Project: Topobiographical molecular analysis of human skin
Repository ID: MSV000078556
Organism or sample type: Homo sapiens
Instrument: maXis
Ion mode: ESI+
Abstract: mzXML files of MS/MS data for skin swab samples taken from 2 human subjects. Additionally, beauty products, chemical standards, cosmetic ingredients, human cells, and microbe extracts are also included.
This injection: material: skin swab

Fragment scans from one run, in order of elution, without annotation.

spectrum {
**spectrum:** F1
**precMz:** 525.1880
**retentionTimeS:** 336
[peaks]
- 105.0320 (75)
- 121.0684 (78)
- 159.1180 (81)
- 197.0824 (75)
- 201.0430 (81)
- 370.6515 (81)
- 445.2392 (81)
- 505.3535 (87)
- 510.2817 (78)
- 523.2916 (100)
}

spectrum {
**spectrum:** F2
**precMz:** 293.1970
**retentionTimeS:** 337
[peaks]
- 151.1101 (100)
- 152.1128 (12)
- 159.1140 (12)
- 177.1246 (18)
- 191.1413 (12)
- 215.1765 (12)
- 247.2046 (13)
- 273.1801 (14)
- 275.2005 (47)
- 291.1914 (20)
}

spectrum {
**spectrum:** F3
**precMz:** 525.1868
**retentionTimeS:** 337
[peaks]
- 109.1009 (59)
- 126.1008 (73)
- 163.0722 (78)
- 195.0974 (76)
- 213.0775 (59)
- 218.9978 (59)
- 351.2499 (100)
- 460.3462 (76)
- 523.2874 (68)
- 523.3178 (63)
}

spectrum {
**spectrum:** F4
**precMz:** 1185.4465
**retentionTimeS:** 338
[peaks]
- 143.0832 (56)
- 285.1622 (47)
- 359.1972 (47)
- 503.2707 (59)
- 765.3428 (51)
- 885.3912 (100)
- 946.4188 (48)
- 1005.4346 (75)
- 1006.4282 (49)
- 1067.4902 (48)
}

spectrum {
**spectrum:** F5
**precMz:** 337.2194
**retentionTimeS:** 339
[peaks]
- 141.1126 (43)
- 149.1328 (49)
- 151.1059 (45)
- 157.1230 (47)
- 181.0794 (45)
- 217.1832 (55)
- 246.2277 (47)
- 315.1638 (45)
- 327.1633 (63)
- 335.2168 (100)
}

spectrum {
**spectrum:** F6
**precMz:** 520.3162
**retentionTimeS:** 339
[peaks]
- 104.1044 (43)
- 105.0320 (17)
- 117.0877 (39)
- 124.9986 (24)
- 163.0740 (71)
- 166.0622 (14)
- 184.0720 (100)
- 221.1108 (16)
- 502.3293 (22)
- 517.3976 (14)
}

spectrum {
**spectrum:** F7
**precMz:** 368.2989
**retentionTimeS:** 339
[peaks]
- 88.0737 (18)
- 91.0511 (9)
- 106.0860 (11)
- 150.9910 (8)
- 244.0959 (11)
- 277.2075 (14)
- 307.2623 (71)
- 308.2616 (24)
- 318.1106 (8)
- 366.1361 (100)
}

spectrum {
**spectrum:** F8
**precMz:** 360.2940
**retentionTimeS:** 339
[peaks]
- 104.0692 (10)
- 105.0327 (28)
- 106.0377 (3)
- 122.0794 (2)
- 163.0730 (100)
- 164.0765 (11)
- 175.0992 (3)
- 300.2211 (3)
- 326.1319 (3)
- 342.2972 (5)
}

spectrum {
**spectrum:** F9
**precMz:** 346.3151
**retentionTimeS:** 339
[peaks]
- 91.0558 (26)
- 105.0333 (46)
- 106.0361 (27)
- 131.0237 (26)
- 163.0729 (89)
- 164.0780 (56)
- 214.0797 (26)
- 306.1615 (28)
- 310.3063 (100)
- 328.3188 (100)
}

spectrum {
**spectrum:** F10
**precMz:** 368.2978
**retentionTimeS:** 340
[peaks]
- 95.0815 (15)
- 106.0866 (34)
- 109.0967 (16)
- 220.1761 (12)
- 277.2136 (17)
- 298.1270 (13)
- 307.2584 (35)
- 310.1298 (14)
- 365.1328 (15)
- 366.1374 (100)
}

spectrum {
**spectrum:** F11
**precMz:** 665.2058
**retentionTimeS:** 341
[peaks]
- 149.0626 (9)
- 163.0746 (14)
- 267.0144 (9)
- 334.2060 (9)
- 337.1028 (71)
- 349.1959 (10)
- 351.1175 (100)
- 352.1205 (38)
- 365.1304 (18)
- 663.3916 (10)
}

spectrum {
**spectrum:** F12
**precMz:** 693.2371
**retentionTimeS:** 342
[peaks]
- 172.0114 (5)
- 179.0652 (6)
- 229.0643 (5)
- 253.1698 (6)
- 351.1192 (58)
- 352.1192 (21)
- 365.1343 (100)
- 366.1394 (23)
- 367.1373 (11)
- 452.2222 (6)
}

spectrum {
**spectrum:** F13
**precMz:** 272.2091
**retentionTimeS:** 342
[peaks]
- 90.0538 (71)
- 95.0844 (37)
- 109.0999 (27)
- 123.1172 (14)
- 165.1617 (24)
- 183.1740 (100)
- 184.1761 (18)
- 219.2100 (15)
- 237.2200 (13)
- 254.2143 (32)
}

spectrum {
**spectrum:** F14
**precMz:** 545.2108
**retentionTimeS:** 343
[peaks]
- 99.0419 (4)
- 111.0449 (3)
- 202.1215 (6)
- 233.0786 (4)
- 255.2279 (4)
- 261.1044 (4)
- 272.2198 (100)
- 273.2249 (30)
- 337.1019 (7)
- 543.4131 (3)
}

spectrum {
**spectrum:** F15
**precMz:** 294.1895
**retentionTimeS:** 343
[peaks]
- 97.0654 (58)
- 112.0372 (100)
- 123.0453 (60)
- 153.1290 (69)
- 165.1326 (60)
- 179.0732 (62)
- 247.2066 (62)
- 255.2294 (53)
- 276.2281 (56)
- 279.1536 (56)
}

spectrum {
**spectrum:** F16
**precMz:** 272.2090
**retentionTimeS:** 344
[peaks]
- 90.0539 (92)
- 95.0842 (20)
- 97.0986 (11)
- 109.1005 (26)
- 123.1166 (21)
- 163.1441 (10)
- 165.1601 (10)
- 183.1725 (100)
- 184.1810 (10)
- 254.2118 (11)
}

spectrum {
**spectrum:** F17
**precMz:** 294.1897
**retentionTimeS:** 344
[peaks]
- 112.0339 (100)
- 123.1180 (66)
- 149.1271 (66)
- 179.0705 (74)
- 191.0916 (77)
- 206.0266 (69)
- 237.2086 (69)
- 249.0467 (71)
- 256.1307 (71)
- 277.2108 (91)
}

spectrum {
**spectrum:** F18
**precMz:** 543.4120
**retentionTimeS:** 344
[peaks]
- 177.0884 (14)
- 201.1098 (8)
- 227.1245 (5)
- 272.2191 (100)
- 273.2216 (20)
- 337.1020 (5)
- 377.1906 (5)
- 401.2161 (4)
- 507.3177 (5)
- 511.3514 (5)
}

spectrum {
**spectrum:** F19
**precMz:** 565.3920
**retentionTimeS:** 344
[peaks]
- 135.0921 (8)
- 188.0967 (8)
- 251.1564 (10)
- 291.1932 (10)
- 294.2025 (100)
- 295.2028 (21)
- 309.2098 (10)
- 337.0970 (10)
- 365.1328 (18)
- 563.3626 (13)
}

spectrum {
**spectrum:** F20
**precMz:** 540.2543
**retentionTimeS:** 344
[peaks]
- 177.0863 (13)
- 178.1273 (8)
- 201.1130 (12)
- 272.2195 (100)
- 273.2231 (13)
- 294.2046 (13)
- 377.2047 (10)
- 395.2006 (11)
- 402.2166 (9)
- 523.2521 (9)
}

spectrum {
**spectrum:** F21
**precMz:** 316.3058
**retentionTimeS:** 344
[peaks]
- 105.0331 (38)
- 109.0988 (6)
- 149.0581 (100)
- 150.0639 (19)
- 151.0743 (9)
- 161.1332 (7)
- 177.0878 (7)
- 281.2802 (7)
- 298.3096 (15)
- 299.3130 (12)
}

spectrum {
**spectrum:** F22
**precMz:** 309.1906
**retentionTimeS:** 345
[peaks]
- 123.0415 (16)
- 171.1207 (10)
- 193.1208 (100)
- 194.1244 (16)
- 223.1777 (8)
- 247.2058 (6)
- 273.1849 (6)
- 275.1958 (7)
- 291.1924 (15)
- 293.2157 (22)
}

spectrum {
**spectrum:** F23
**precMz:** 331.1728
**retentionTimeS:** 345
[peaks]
- 104.9993 (3)
- 105.0320 (8)
- 106.0306 (3)
- 149.0582 (100)
- 150.0617 (13)
- 249.2192 (5)
- 272.2122 (3)
- 294.2094 (4)
- 329.1911 (3)
- 329.2266 (4)
}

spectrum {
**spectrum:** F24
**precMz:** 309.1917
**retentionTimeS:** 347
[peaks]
- 153.0891 (21)
- 163.0729 (12)
- 165.0884 (22)
- 171.1000 (8)
- 245.1887 (15)
- 263.1964 (18)
- 273.1833 (11)
- 291.1936 (100)
- 292.1965 (22)
- 307.0909 (11)
}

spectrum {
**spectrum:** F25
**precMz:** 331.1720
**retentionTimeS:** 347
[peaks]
- 105.0333 (18)
- 106.0347 (5)
- 149.0581 (100)
- 150.0581 (12)
- 155.0926 (5)
- 249.2209 (4)
- 270.1684 (4)
- 291.1957 (9)
- 295.2254 (5)
- 329.0785 (4)
}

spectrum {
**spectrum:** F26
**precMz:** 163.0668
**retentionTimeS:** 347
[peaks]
- 105.0324 (100)
- 106.0329 (10)
- 118.9384 (4)
- 123.0099 (7)
- 123.0386 (5)
- 138.0473 (4)
- 142.0612 (5)
- 161.0927 (4)
}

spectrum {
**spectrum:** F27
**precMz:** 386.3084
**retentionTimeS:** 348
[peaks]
- 104.0695 (100)
- 122.0802 (29)
- 244.0206 (12)
- 266.2448 (12)
- 297.1732 (13)
- 327.0750 (20)
- 346.2261 (13)
- 349.0533 (29)
- 368.3170 (33)
- 370.2992 (12)
}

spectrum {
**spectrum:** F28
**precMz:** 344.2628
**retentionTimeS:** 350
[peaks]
- 105.0319 (29)
- 106.0480 (40)
- 163.0733 (100)
- 164.0764 (34)
- 228.0884 (8)
- 229.0942 (6)
- 239.2314 (10)
- 269.1398 (7)
- 283.2622 (13)
- 327.0780 (40)
}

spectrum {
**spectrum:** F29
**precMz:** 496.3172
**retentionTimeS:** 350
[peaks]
- 98.9824 (11)
- 104.1051 (53)
- 124.9976 (41)
- 184.0700 (100)
- 186.0762 (9)
- 233.0806 (10)
- 261.1078 (13)
- 475.1716 (10)
- 478.3235 (30)
- 479.3275 (9)
}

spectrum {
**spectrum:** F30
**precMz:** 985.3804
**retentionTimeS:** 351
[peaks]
- 129.0649 (72)
- 218.1100 (77)
- 223.1450 (81)
- 303.2106 (74)
- 363.2357 (87)
- 625.2895 (74)
- 671.4484 (64)
- 685.3054 (100)
- 980.4733 (77)
- 981.4441 (68)
}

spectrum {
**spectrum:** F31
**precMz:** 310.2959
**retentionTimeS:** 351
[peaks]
- 126.0940 (51)
- 137.1309 (51)
- 149.0989 (56)
- 150.9349 (53)
- 163.1152 (51)
- 226.2593 (56)
- 280.2970 (100)
- 281.2994 (82)
- 292.1396 (53)
- 292.3014 (98)
}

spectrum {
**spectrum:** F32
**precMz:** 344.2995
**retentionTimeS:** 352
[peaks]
- 105.0316 (58)
- 106.0348 (19)
- 111.0449 (7)
- 121.0968 (6)
- 139.1123 (6)
- 163.0737 (100)
- 164.0748 (18)
- 237.0370 (7)
- 283.2604 (29)
- 298.2815 (7)
}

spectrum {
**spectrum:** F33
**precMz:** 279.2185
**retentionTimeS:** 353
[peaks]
- 95.0841 (62)
- 107.0848 (36)
- 109.0995 (100)
- 123.1153 (81)
- 137.1308 (59)
- 149.1295 (35)
- 195.1359 (71)
- 209.1525 (43)
- 223.1666 (50)
- 277.2125 (78)
}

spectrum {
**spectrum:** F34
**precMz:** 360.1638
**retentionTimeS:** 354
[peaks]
- 105.0321 (32)
- 106.0355 (4)
- 163.0742 (100)
- 164.0773 (11)
- 165.0798 (1)
}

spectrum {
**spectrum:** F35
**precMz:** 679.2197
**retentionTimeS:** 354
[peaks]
- 317.1805 (6)
- 335.1886 (7)
- 337.1024 (100)
- 337.1923 (5)
- 338.1064 (24)
- 339.1103 (5)
- 365.1339 (77)
- 366.1357 (31)
- 367.1331 (4)
- 677.3344 (13)
}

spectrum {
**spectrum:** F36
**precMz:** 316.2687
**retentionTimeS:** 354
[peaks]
- 105.0313 (40)
- 106.0347 (22)
- 106.0854 (81)
- 149.0584 (100)
- 150.0621 (33)
- 255.2295 (55)
- 256.2344 (15)
- 279.2246 (11)
- 280.2304 (13)
- 298.2738 (13)
}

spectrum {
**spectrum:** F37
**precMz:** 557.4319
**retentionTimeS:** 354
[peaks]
- 105.0676 (55)
- 109.0996 (38)
- 185.1309 (56)
- 227.1275 (36)
- 365.1363 (37)
- 396.3091 (42)
- 521.4322 (50)
- 522.4396 (54)
- 539.4433 (100)
- 540.4468 (75)
}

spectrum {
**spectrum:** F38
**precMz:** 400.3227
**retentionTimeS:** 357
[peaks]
- 156.0607 (37)
- 163.0746 (54)
- 169.1007 (37)
- 175.1335 (36)
- 187.1109 (46)
- 235.0272 (40)
- 237.1901 (35)
- 296.2933 (35)
- 341.2648 (100)
- 381.1358 (35)
}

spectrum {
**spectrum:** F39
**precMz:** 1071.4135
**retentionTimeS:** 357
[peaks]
- 93.0684 (57)
- 195.1118 (69)
- 389.2393 (86)
- 493.9678 (69)
- 509.2897 (100)
- 711.3370 (61)
- 771.3394 (67)
- 891.3915 (67)
- 990.4691 (69)
- 1067.4919 (65)
}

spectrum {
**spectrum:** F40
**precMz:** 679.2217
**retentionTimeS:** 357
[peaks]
- 105.0386 (4)
- 202.0450 (3)
- 333.2000 (6)
- 336.1278 (4)
- 337.1028 (67)
- 338.1093 (19)
- 339.1099 (7)
- 365.1335 (100)
- 366.1358 (15)
- 367.2346 (4)
}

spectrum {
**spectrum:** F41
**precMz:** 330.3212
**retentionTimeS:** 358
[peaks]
- 105.0312 (14)
- 149.0580 (100)
- 150.0618 (8)
- 253.2089 (5)
- 269.2455 (3)
- 294.3078 (5)
- 295.1852 (3)
- 312.3239 (18)
- 313.1858 (3)
- 313.3250 (7)
}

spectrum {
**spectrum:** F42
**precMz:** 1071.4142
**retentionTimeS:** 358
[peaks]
- 117.0681 (89)
- 167.0825 (63)
- 169.1033 (76)
- 183.1157 (76)
- 231.1162 (65)
- 287.1774 (65)
- 329.2218 (83)
- 451.2712 (83)
- 892.4128 (100)
- 1069.6411 (72)
}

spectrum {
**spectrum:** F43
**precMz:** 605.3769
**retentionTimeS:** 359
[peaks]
- 261.1056 (23)
- 278.2142 (10)
- 291.1876 (12)
- 293.2074 (30)
- 337.1031 (45)
- 338.1102 (11)
- 365.1343 (100)
- 366.1382 (28)
- 596.8926 (15)
- 603.4131 (12)
}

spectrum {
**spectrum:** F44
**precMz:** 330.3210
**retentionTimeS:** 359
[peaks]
- 105.0321 (13)
- 149.0586 (98)
- 150.0623 (12)
- 231.2300 (4)
- 253.2139 (7)
- 279.2364 (5)
- 294.3125 (16)
- 312.3241 (100)
- 313.3264 (36)
- 314.3351 (5)
}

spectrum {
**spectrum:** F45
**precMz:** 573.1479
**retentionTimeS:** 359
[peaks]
- 105.0319 (90)
- 149.0591 (65)
- 163.0729 (48)
- 179.1050 (49)
- 233.0764 (42)
- 261.1070 (84)
- 277.2120 (56)
- 291.1947 (55)
- 337.1013 (100)
- 381.0879 (46)
}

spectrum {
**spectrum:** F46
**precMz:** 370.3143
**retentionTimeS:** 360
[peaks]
- 106.0470 (24)
- 106.0847 (100)
- 110.9715 (24)
- 184.1421 (24)
- 214.1147 (26)
- 216.9341 (26)
- 234.1806 (24)
- 309.2750 (86)
- 310.2732 (29)
- 335.1952 (24)
}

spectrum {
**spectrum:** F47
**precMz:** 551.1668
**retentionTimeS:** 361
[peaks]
- 105.0328 (28)
- 149.0584 (100)
- 150.0616 (17)
- 163.0742 (5)
- 177.1097 (5)
- 193.0840 (43)
- 194.0852 (7)
- 341.0999 (9)
- 351.1431 (4)
- 385.1216 (5)
}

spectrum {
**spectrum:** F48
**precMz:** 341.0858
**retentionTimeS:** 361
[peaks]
- 105.0309 (46)
- 106.0339 (10)
- 145.0220 (6)
- 149.0579 (12)
- 150.0569 (6)
- 163.0188 (5)
- 163.0740 (100)
- 164.0765 (15)
- 296.2899 (11)
- 339.1104 (16)
}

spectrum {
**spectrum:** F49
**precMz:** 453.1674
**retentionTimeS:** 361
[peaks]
- 105.0318 (19)
- 106.0286 (9)
- 115.0737 (37)
- 177.0893 (100)
- 178.0918 (16)
- 267.1736 (9)
- 315.1794 (26)
- 348.1607 (9)
- 365.1451 (10)
- 387.2579 (11)
}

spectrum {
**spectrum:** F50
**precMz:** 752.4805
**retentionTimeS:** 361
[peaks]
- 133.0836 (59)
- 142.0873 (37)
- 149.0940 (60)
- 184.0665 (37)
- 233.1849 (57)
- 365.1316 (100)
- 464.2617 (39)
- 515.2701 (44)
- 634.7823 (53)
- 735.4839 (67)
}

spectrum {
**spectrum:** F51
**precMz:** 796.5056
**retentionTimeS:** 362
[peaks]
- 119.0815 (73)
- 133.0869 (63)
- 163.0736 (90)
- 177.1336 (70)
- 199.1116 (60)
- 496.2373 (65)
- 635.6241 (70)
- 779.5010 (100)
- 780.5081 (70)
- 781.5118 (73)
}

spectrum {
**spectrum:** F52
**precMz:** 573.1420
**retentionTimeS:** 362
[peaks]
- 92.0623 (46)
- 105.0334 (54)
- 117.0703 (39)
- 163.0696 (99)
- 163.1210 (37)
- 233.0776 (59)
- 332.1810 (36)
- 365.1335 (100)
- 366.1372 (47)
- 559.3811 (49)
}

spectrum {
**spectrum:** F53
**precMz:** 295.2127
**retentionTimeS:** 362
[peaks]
- 135.1161 (38)
- 149.1309 (27)
- 151.1106 (18)
- 161.1280 (17)
- 179.1401 (99)
- 180.1430 (18)
- 221.1509 (20)
- 235.1703 (21)
- 277.2141 (100)
- 278.2184 (29)
}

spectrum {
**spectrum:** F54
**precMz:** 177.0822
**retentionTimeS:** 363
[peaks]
- 97.1025 (4)
- 101.0923 (3)
- 105.0319 (100)
- 106.0349 (13)
- 116.0613 (3)
- 121.0596 (4)
- 123.0424 (17)
- 124.0423 (8)
- 141.0228 (3)
- 149.0187 (5)
}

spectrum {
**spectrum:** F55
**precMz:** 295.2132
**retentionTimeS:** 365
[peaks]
- 147.1143 (16)
- 151.1083 (19)
- 153.1263 (16)
- 161.1309 (15)
- 179.1412 (45)
- 180.1460 (15)
- 199.1460 (18)
- 259.2044 (18)
- 277.2141 (100)
- 278.2198 (15)
}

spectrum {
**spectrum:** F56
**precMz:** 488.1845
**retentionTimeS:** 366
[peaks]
- 105.0321 (12)
- 177.0883 (7)
- 257.0662 (11)
- 275.0785 (13)
- 276.0803 (6)
- 317.1319 (100)
- 318.1318 (10)
- 338.0448 (7)
- 385.1169 (5)
- 457.1738 (15)
}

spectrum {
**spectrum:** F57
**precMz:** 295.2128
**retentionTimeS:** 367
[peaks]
- 133.0991 (8)
- 151.1105 (47)
- 153.0883 (9)
- 161.1320 (10)
- 231.2093 (14)
- 241.1928 (13)
- 249.2194 (17)
- 259.2035 (15)
- 277.2145 (100)
- 278.2159 (22)
}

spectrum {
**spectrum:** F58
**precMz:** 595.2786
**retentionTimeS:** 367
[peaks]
- 101.0577 (17)
- 111.0430 (15)
- 177.0898 (100)
- 201.1102 (25)
- 273.1662 (45)
- 377.1954 (59)
- 378.1992 (36)
- 401.2141 (67)
- 473.2751 (18)
- 577.2985 (20)
}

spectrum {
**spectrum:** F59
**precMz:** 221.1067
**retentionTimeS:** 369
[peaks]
- 105.0324 (100)
- 160.9883 (13)
- 163.0730 (42)
- 164.0778 (12)
- 178.9997 (42)
- 197.0084 (25)
- 198.0157 (8)
- 215.0225 (25)
- 216.0299 (8)
- 218.0640 (12)
}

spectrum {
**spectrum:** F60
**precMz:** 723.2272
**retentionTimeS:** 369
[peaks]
- 105.0686 (3)
- 127.0760 (3)
- 151.1109 (3)
- 163.0737 (3)
- 265.1302 (3)
- 360.1663 (3)
- 365.1311 (10)
- 381.1090 (100)
- 382.1120 (27)
- 383.1089 (10)
}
